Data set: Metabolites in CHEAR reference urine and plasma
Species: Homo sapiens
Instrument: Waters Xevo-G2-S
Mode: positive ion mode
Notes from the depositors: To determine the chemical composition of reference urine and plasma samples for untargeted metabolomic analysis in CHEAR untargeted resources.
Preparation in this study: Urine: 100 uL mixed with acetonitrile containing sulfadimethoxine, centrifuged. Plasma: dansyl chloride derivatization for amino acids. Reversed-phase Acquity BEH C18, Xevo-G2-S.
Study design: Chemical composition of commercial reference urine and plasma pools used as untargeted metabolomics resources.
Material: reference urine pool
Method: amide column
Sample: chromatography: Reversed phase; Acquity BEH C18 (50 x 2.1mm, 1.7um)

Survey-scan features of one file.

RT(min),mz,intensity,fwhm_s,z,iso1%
7.80,114.017,1.9e3,9,-,-
7.84,177.952,2.0e3,5,-,-
7.89,167.013,2.1e4,14,1,5
7.89,125.986,2.0e4,13,-,-
7.89,102.034,1.7e4,14,-,-
7.89,111.537,5.1e3,12,-,-
7.89,122.547,4.8e3,14,-,-
7.89,271.917,2.6e3,14,-,-
7.89,348.932,1.7e3,11,-,-
7.89,91.024,1.7e3,13,-,-
7.90,255.944,5.1e3,10,-,-
7.90,307.912,5.1e3,12,-,-
7.90,237.982,3.1e3,12,-,-
7.90,81.521,2.5e3,12,-,-
7.90,144.994,2.5e3,12,-,-
7.90,186.020,2.1e3,11,-,-
7.92,237.978,2.3e3,9,-,-
7.94,218.977,1.0e4,9,-,-
7.94,102.535,1.9e3,13,-,-
7.94,177.949,1.7e3,7,-,-
